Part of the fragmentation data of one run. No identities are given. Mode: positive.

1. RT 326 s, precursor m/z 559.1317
559.131 100
299.062 5
557.462 4
373.096 3
227.174 3
357.066 3
556.332 2
251.120 2
225.048 2
283.088 2
557.337 2
301.058 2
356.081 2
556.424 2
99.074 2
288.177 2
287.000 2
372.106 2
208.102 2
557.289 2
223.055 2
463.279 2
207.135 1
221.112 1
343.194 1
390.303 1
401.299 1
123.040 1
209.150 1
556.371 1
197.116 1
233.178 1
287.024 1
375.064 1
443.253 1
269.077 1

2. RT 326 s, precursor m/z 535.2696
535.269 100
355.068 25
371.104 19
223.066 12
299.064 10
356.070 9
285.009 7
533.354 5
372.102 5
297.082 4
467.123 4
359.037 3
463.217 3
224.067 3
395.078 2
532.291 2
373.106 2
415.028 2
209.084 2
227.024 2
477.233 2
225.037 2
463.284 2
213.893 2
204.105 2
353.293 2
423.314 2
495.149 2
145.083 2
222.083 2
335.231 2
532.270 2
189.053 2
262.915 2
301.063 2
457.287 2

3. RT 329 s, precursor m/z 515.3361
515.335 100
513.360 3
366.936 1
513.253 1
142.042 1
419.232 1
467.904 1
512.299 1
439.252 1
209.108 1
477.350 1
509.348 1
450.349 1
487.088 1
491.745 1
133.082 1
269.249 1
269.192 1
472.231 1
475.201 1
147.123 1
183.048 1
242.954 1
339.810 1
509.581 1
513.507 1
159.980 1
402.103 1
165.978 1
289.173 1
328.961 1
437.751 1
322.056 1
403.331 1
206.117 1
427.257 1

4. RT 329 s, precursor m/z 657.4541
657.456 100
311.297 6
339.185 3
118.075 3
655.453 3
407.340 3
395.261 3
338.098 2
575.228 2
221.137 2
157.114 2
327.239 2
532.217 2
629.247 2
654.640 2
137.093 2
206.896 2
219.120 2
572.874 2
654.269 2
235.099 2
270.905 2
637.159 2
639.492 2
414.733 2
429.948 2
487.365 2
519.284 2
148.110 2
372.936 2
504.290 2
655.256 2
207.111 1
247.249 1
357.189 1
470.348 1

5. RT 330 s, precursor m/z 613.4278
613.430 100
611.403 11
611.899 8
610.349 3
610.478 3
610.572 2
443.360 2
325.218 2
227.142 2
293.905 2
553.391 2
561.859 2
224.063 2
248.056 2
283.260 2
518.192 2
149.129 2
291.230 2
611.792 1
568.449 1
573.306 1
196.070 1
257.112 1
413.264 1
508.238 1
535.150 1
537.277 1
611.628 1
243.156 1
337.186 1
411.301 1
528.657 1
610.906 1
311.123 1
407.328 1
181.152 1

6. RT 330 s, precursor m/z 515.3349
515.336 100
513.354 5
195.098 3
383.171 2
383.301 2
142.024 2
327.233 2
287.134 2
494.387 2
177.112 1
255.050 1
316.192 1
363.168 1
477.326 1
137.129 1
343.179 1
512.368 1
97.060 1
123.040 1
313.236 1
512.319 1
223.137 1
416.339 1
513.200 1
406.412 1
479.198 1
207.978 1
223.095 1
428.380 1
475.310 1
420.230 1
451.787 1
496.352 1
357.274 1
473.309 1
478.336 1

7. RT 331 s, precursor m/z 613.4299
613.430 100
611.416 12
610.565 7
611.902 5
610.411 5
271.165 4
133.083 4
479.270 4
283.261 3
286.120 3
368.655 3
375.965 3
328.237 3
551.330 3
528.137 3
252.082 3
299.817 3
370.217 3
375.223 3
522.080 3
593.459 3
279.201 3
390.353 3
403.015 3
426.236 3
429.299 3
465.061 3
588.313 3
275.126 3
285.117 2
410.212 2
427.186 2
487.361 2
592.456 2
610.490 2
179.139 2

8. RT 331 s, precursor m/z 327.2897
299.258 100
141.124 34
300.260 28
253.253 26
263.237 21
281.244 20
245.225 9
282.251 8
325.205 8
83.081 7
193.156 7
97.095 5
111.112 5
185.152 5
327.288 5
123.111 5
95.081 5
199.168 5
133.099 4
181.123 4
125.091 4
189.162 4
255.233 4
200.921 4
301.248 4
151.107 4
107.079 4
186.221 4
118.973 3
147.115 3
155.141 3
252.944 3
93.064 3
161.136 3
262.243 3
112.121 3

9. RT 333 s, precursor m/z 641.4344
641.436 100
117.088 4
639.516 4
634.130 4
638.527 4
639.444 3
639.377 3
283.255 2
325.155 2
304.241 2
356.277 2
567.277 2
583.731 2
597.177 2
343.242 2
281.052 2
99.077 2
425.127 2
539.147 2
624.055 2
274.196 2
638.614 2
175.125 2
273.243 2
338.101 2
522.577 2
121.012 2
226.086 2
295.261 2
367.736 2
504.292 2
363.873 1
472.239 1

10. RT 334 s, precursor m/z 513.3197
513.319 100
498.432 4
371.218 4
511.399 3
385.189 3
510.854 3
208.107 2
263.249 2
511.154 2
297.295 2
312.297 2
498.279 2
509.833 2
258.923 2
313.194 2
89.051 2
90.972 2
155.064 2
155.096 2
378.288 2
454.983 2
366.165 2
501.826 2
511.360 2
510.440 2
511.236 2
143.105 2
240.027 2
280.920 2
295.114 2
303.178 2
443.701 2
157.154 2
169.015 2
173.112 2
306.985 2

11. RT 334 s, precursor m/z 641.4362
641.432 100
639.444 5
638.601 4
186.125 3
300.168 3
638.349 3
117.085 3
639.730 3
385.237 2
551.174 2
311.299 2
363.164 2
625.926 2
639.883 2
211.052 2
220.930 2
405.284 2
429.299 2
627.419 2
326.128 2
339.228 2
635.895 2
638.457 2
337.101 2
338.101 2
403.351 2
559.017 2
570.183 2
466.305 2
467.375 2
520.028 2
630.449 2
638.517 2

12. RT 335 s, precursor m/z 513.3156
513.318 100
511.338 11
394.817 9
511.414 9
323.095 8
511.388 7
156.131 7
474.928 7
396.355 7
187.187 7
142.022 6
231.063 6
286.194 5
185.008 5
317.157 5
244.871 5
339.290 5
95.080 5
287.102 5
451.358 5
510.502 5
490.018 4
114.067 4
251.119 4
452.375 4
483.135 4
507.663 4
157.013 4
469.315 4
492.442 4
99.111 4
269.136 3
489.337 3
510.722 3
511.255 3

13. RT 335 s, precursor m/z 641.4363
641.434 100
223.138 8
630.478 7
635.119 7
302.206 7
283.266 6
180.104 6
358.223 6
197.153 6
639.353 5
226.145 5
312.292 5
450.794 5
477.007 5
203.145 5
389.269 5
620.380 5
455.384 4
525.065 4
604.117 4
623.856 4
319.292 4
175.124 4
530.101 4
564.053 4
639.486 4
529.822 4
538.966 4
618.791 4
639.413 4
199.090 4
265.983 4
393.311 4
576.325 4
595.187 4
630.948 4

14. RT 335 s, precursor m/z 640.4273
640.422 100
638.609 13
638.506 12
391.304 11
283.265 10
638.459 10
620.487 9
547.011 8
314.098 8
638.658 8
433.163 8
210.067 7
598.897 7
258.194 7
333.231 7
476.222 7
101.058 7
115.963 7
362.258 7
523.928 7
637.306 7
637.533 7
330.216 6
597.368 6
310.815 6
582.380 6
637.492 6
239.008 6
467.344 6

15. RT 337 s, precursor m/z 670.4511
670.458 100
667.516 46
186.125 30
668.489 24
667.455 20
225.101 18
667.409 17
237.190 15
328.316 15
667.369 15
157.103 15
138.011 14
482.781 14
179.107 14
623.346 14
353.154 13
668.398 13
168.100 13
408.732 13
632.970 13
126.089 12
167.103 12
211.164 12
636.407 12
215.144 11
351.291 11
209.089 11
359.135 11
396.221 11
644.587 11
668.595 11
179.011 11
321.235 11
529.311 11
647.126 11
667.645 11

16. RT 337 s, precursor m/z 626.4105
623.030 100
624.035 25
626.415 16
541.007 7
622.029 5
624.398 4
623.435 3
540.003 3
246.921 2
623.930 2
393.969 2
152.998 2
558.010 2
617.800 2
290.935 2
289.949 2
478.991 2
542.013 2
196.967 2
200.125 2
319.157 2
623.486 2
386.234 2
457.976 2
310.190 2
476.984 2
621.985 2
623.879 2
244.168 1
267.932 1
401.294 1
433.969 1
521.061 1
530.332 1
624.492 1
291.188 1

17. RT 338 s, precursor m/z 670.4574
670.451 100
667.504 23
668.469 18
337.094 11
133.084 10
667.981 10
407.206 10
667.416 9
244.161 8
659.965 7
99.113 7
330.220 7
654.378 7
641.557 7
251.241 6
360.763 6
668.526 6
668.903 6
226.040 5
399.248 5
668.607 5
275.204 5
309.061 5
340.161 5
441.699 5
447.273 5
309.156 4
359.067 4
625.042 4
644.355 4
177.090 4
233.159 4
271.075 4
283.258 4
389.251 4
651.496 4

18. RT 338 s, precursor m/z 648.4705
337.103 100
137.104 18
117.087 15
175.139 12
338.112 10
87.039 10
278.988 8
235.165 7
376.044 7
186.124 6
393.318 6
645.491 6
319.213 6
108.085 6
200.118 6
350.863 5
101.093 5
166.129 5
262.196 5
645.577 5
146.110 5
190.894 5
204.151 5
291.248 5
203.128 5
394.827 5
646.310 5
115.074 5
133.086 5
446.058 4
646.462 4
147.116 4
229.191 4
340.899 4
431.303 4
483.366 4

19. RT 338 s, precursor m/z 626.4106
623.032 100
624.032 27
626.409 12
622.028 4
623.469 4
541.014 4
540.001 3
247.933 2
290.939 2
476.992 2
623.360 2
623.973 2
414.968 2
433.317 2
624.468 2
559.030 1
478.968 1
623.107 1
191.950 1
338.149 1
245.938 1
413.979 1
558.014 1
455.983 1
235.021 1
287.175 1
371.110 1
415.972 1
478.000 1
341.158 1
373.961 1
569.222 1

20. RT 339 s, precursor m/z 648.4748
337.107 100
233.174 32
338.111 29
175.130 28
204.153 25
117.089 21
166.127 17
115.073 16
137.103 15
195.146 12
262.202 12
645.468 11
291.224 10
599.429 8
407.313 7
215.158 7
108.084 7
234.174 6
336.168 6
176.143 5
270.217 5
329.242 5
335.225 5
425.303 5
320.737 5
118.090 5
127.144 5
619.384 5
99.078 4
197.997 4
578.850 4
645.583 4
646.899 4
159.130 4
174.121 4
646.487 4

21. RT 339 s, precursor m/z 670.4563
670.455 100
117.087 6
668.499 5
667.487 5
667.407 4
390.280 4
645.550 3
271.187 3
337.103 3
323.129 3
257.077 3
316.875 2
238.143 2
527.678 2
644.596 2
667.969 2
127.063 2
661.199 2
622.030 2
667.637 2
97.060 2
151.154 2
414.734 2
167.139 2
172.996 2
187.031 2
207.088 2
316.061 2
447.289 2
487.188 2
666.894 2
221.147 2
383.225 2
625.382 2

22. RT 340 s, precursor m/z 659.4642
186.125 100
117.086 90
273.188 84
215.145 74
244.164 70
233.178 52
175.131 45
447.290 33
99.075 31
448.298 25
505.328 25
302.715 25
657.472 25
389.262 20
313.198 19
115.070 18
447.322 18
234.183 17
337.102 16
563.385 15
206.140 15
331.225 15
118.091 14
302.230 14
264.189 13
177.132 12
390.265 12
656.451 12
245.167 12
178.119 11
562.364 11
251.190 11
331.252 11
641.476 11

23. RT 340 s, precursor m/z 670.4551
670.456 100
668.489 5
668.444 5
659.468 4
667.489 4
667.988 3
215.143 3
117.082 3
667.080 3
245.142 3
233.173 2
133.079 2
667.430 2
186.127 2
505.342 2
647.438 2
668.301 2
142.945 2
123.119 2
263.056 2
371.113 2
113.118 2
383.209 2
663.424 2
394.317 2
501.351 2
529.422 2
207.099 2
237.105 2
271.259 2
635.426 2
327.136 1
377.181 1
391.298 1
392.304 1

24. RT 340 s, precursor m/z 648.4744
337.104 100
117.086 66
108.084 50
137.102 43
204.153 42
175.130 39
166.128 36
233.172 34
115.072 21
291.218 21
338.109 17
87.040 16
349.261 15
101.094 13
99.082 12
85.096 12
407.295 10
157.122 10
645.360 10
437.234 10
176.135 9
645.479 9
195.150 8
380.067 8
646.480 8
275.707 8
640.598 8
201.136 7
133.072 7
146.113 7
224.176 7
481.280 7
196.145 7
483.347 7
375.077 7
467.807 7

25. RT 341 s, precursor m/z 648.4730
337.105 100
117.089 98
175.131 90
233.175 87
195.149 69
166.126 46
115.071 39
137.104 36
338.106 35
108.082 32
262.197 29
646.486 27
101.094 26
291.213 25
204.151 24
118.091 16
646.906 16
320.243 15
231.156 14
349.257 13
176.134 12
205.153 12
338.139 12
157.121 11
645.463 11
263.213 11
292.228 10
483.335 10
87.041 10
158.119 9
185.192 9
251.185 9
466.328 9
398.129 8
524.386 8
101.048 8

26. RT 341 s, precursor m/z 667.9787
665.439 100
445.330 24
666.441 22
215.144 21
244.165 20
445.280 15
97.093 14
273.192 13
611.441 12
190.900 12
585.697 12
666.053 12
666.366 12
171.009 12
546.442 12
650.655 12
664.409 12
167.047 11
254.057 11
291.220 11
416.132 11
641.918 11
659.956 11
660.007 11
315.124 10
503.386 10
561.061 10
654.511 10
338.105 10
369.817 10
543.901 10
216.013 10
353.227 10
664.501 10
481.266 9
563.352 9

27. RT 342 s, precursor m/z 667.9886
665.433 100
665.496 50
664.410 31
186.119 20
284.795 17
659.461 17
626.106 17
654.526 17
666.456 17
573.721 16
389.255 15
525.301 13
251.211 13
390.931 13
666.420 13
371.099 12
507.789 12
83.046 12
505.339 12
155.099 11
269.267 11
643.613 11
214.127 11
609.978 11
663.917 11
362.004 10
371.264 10
539.238 10
189.967 10
215.173 10
401.284 10
416.832 10
648.441 10
664.278 10

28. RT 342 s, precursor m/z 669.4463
669.454 100
667.425 35
337.102 33
299.161 30
666.441 29
643.616 28
641.412 23
342.192 23
337.167 22
272.158 21
615.380 19
665.952 19
366.130 19
162.908 18
175.130 18
643.585 18
667.492 18
391.044 18
283.277 17
115.075 16
494.962 16
665.802 16
272.182 16
635.412 16
179.065 15
334.782 15
424.083 15
598.314 15
167.067 14
244.160 14
311.301 14
323.087 14
446.246 14
465.355 14
352.338 14
353.067 14

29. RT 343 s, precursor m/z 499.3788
499.379 100
459.318 62
497.364 34
460.322 25
195.112 9
396.258 9
355.270 9
362.244 7
441.205 7
441.710 7
337.099 7
382.907 7
447.385 7
463.309 7
233.137 6
400.780 6
181.087 6
433.967 6
263.116 6
155.002 5
333.199 5
233.799 5
307.966 5
461.325 5
475.369 5

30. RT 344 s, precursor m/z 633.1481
633.151 100
371.101 15
630.373 10
175.133 8
630.889 8
357.071 6
373.114 5
631.388 5
233.174 5
374.089 4
337.113 4
372.106 4
287.009 3
355.071 3
446.142 3
224.065 3
356.078 3
299.062 3
223.068 3
523.438 3
301.222 3
445.128 2
447.111 2
195.122 2
361.016 2
226.054 2
118.049 2
291.216 2
157.112 2
374.122 2
263.231 2
345.208 2
297.080 2
531.722 2
83.081 2
298.091 2

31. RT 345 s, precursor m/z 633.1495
633.152 100
630.884 11
373.101 10
630.382 10
108.086 8
357.073 8
224.066 6
431.090 6
355.067 6
371.105 5
223.060 5
372.101 5
117.086 4
631.456 4
167.052 4
447.110 4
175.133 4
446.131 3
362.027 3
360.029 3
225.041 3
287.006 3
301.055 3
326.985 3
393.187 3
631.387 3
262.195 3
297.081 3
401.315 3
430.133 3
533.017 3
166.131 2
285.012 2
356.069 2
533.367 2
629.456 2

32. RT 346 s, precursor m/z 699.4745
699.476 100
273.191 5
149.060 4
134.972 3
156.079 3
207.017 3
242.973 3
602.814 3
186.126 3
695.349 3
302.205 3
678.298 3
689.825 3
697.581 3
118.090 3
410.311 3
419.213 3
445.404 3
263.173 2
696.922 2
697.436 2
81.029 2
687.360 2
695.313 2
404.771 2
638.490 2
100.122 2
143.101 2
403.271 2
465.222 2
647.067 2
313.205 2
369.006 2
604.427 2
695.441 2
696.380 2

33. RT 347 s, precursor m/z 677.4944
175.130 100
233.176 67
108.082 58
117.088 54
137.105 52
262.195 40
166.126 38
365.137 31
204.151 29
674.409 28
674.495 25
234.178 20
99.080 18
675.466 17
527.389 16
675.506 13
159.138 13
176.140 12
291.214 11
116.077 11
367.272 11
159.119 11
123.115 10
483.362 10
621.219 10
115.072 10
157.119 10
224.173 9
231.157 9
309.226 9
195.147 8
115.155 8
251.189 8
337.114 8
89.055 7
133.084 7

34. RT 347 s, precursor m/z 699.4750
699.477 100
696.986 9
696.418 5
244.165 5
337.106 4
696.927 4
175.129 4
447.296 4
281.693 3
691.092 3
142.049 2
391.348 2
87.029 2
695.457 2
137.049 2
201.176 2
181.104 2
697.950 2
453.971 2
157.096 2
255.183 2
655.841 2
240.149 2
256.921 2
695.941 2
99.075 2
169.026 2
215.144 2
641.753 2
695.523 2
151.098 2
384.328 2
546.668 2
679.471 2
688.990 2
696.896 2

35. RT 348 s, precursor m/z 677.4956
117.088 100
233.174 72
175.133 71
166.127 58
108.083 57
137.105 56
291.220 46
337.102 41
204.152 40
115.071 37
365.135 29
674.922 20
674.415 19
157.120 19
320.237 18
176.136 18
87.039 15
675.409 15
677.494 14
262.193 14
366.127 14
368.275 13
102.097 13
309.221 13
675.492 13
483.342 12
425.311 12
235.195 11
599.421 11
273.208 11
195.146 10
367.270 10
99.073 10
481.323 10
138.118 10
159.143 10

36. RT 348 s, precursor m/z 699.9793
699.977 100
698.467 16
696.413 5
157.096 5
698.003 4
619.371 3
696.470 3
233.176 3
696.920 3
215.142 3
578.514 3
609.313 3
636.880 3
274.190 2
360.760 2
633.021 2
269.211 2
313.200 2
175.132 2
186.122 2
282.223 2
594.261 2
697.449 2
688.497 2
336.218 2
371.096 2
419.230 2
697.486 2
245.170 2
257.817 2
621.421 2
249.188 2
223.061 2
698.074 2

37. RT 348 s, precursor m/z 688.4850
186.122 100
215.145 60
244.165 54
273.186 51
117.088 44
447.293 39
175.132 33
185.117 28
302.206 25
115.071 24
389.252 24
505.335 24
686.447 22
157.100 21
81.026 19
197.114 15
445.270 15
331.203 15
233.174 15
331.226 15
563.381 14
272.179 14
157.121 13
685.445 12
621.433 12
677.446 11
430.289 11
214.133 10
427.268 10
331.721 10
99.076 10
686.514 9
251.182 9
561.365 9
680.489 9
524.396 9

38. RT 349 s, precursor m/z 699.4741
699.475 100
696.998 6
697.511 4
389.250 3
697.430 3
447.291 3
117.087 2
697.040 2
391.270 2
533.340 2
186.110 2
262.708 2
503.446 2
688.992 2
696.447 2
143.100 2
215.141 2
233.170 2
337.138 2
224.138 2
272.176 2
619.409 2
247.208 2
413.321 2
561.354 2
696.794 2
445.277 2
157.108 2
273.192 2
473.305 2

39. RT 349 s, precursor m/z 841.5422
841.539 100
839.576 11
491.319 7
837.699 7
533.359 6
822.179 6
445.283 6
643.479 6
837.600 6
727.370 5
277.018 5
420.387 5
838.603 5
176.976 5
285.128 5
354.268 5
492.222 5
161.129 4
385.188 4
639.361 4
337.110 4
383.281 4
401.206 4
460.850 4
462.324 4
645.515 4
489.345 4
656.973 4
671.440 4
692.841 4
821.542 4
223.092 4
403.261 4
406.283 4
443.281 4
495.457 4

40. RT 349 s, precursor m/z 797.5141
797.513 100
445.321 7
552.330 7
286.860 6
577.451 6
339.157 6
490.343 5
417.370 5
745.522 5
437.194 4
337.120 4
447.321 4
569.352 4
790.914 4
706.459 4
729.921 4
793.540 4
513.346 4
483.381 4
177.095 3
551.303 3
631.106 3
736.426 3
794.473 3
481.362 3
536.510 3
703.382 3
795.585 3
491.286 3
675.536 3
706.240 3
795.250 3
358.215 3
463.350 3
491.343 3
524.123 3

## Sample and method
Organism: Homo sapiens
MS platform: maXis
Study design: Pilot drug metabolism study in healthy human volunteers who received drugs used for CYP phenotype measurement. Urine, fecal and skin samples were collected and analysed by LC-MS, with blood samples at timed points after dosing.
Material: feces
Clinical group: healthy
Data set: DrugMetabolism
Repository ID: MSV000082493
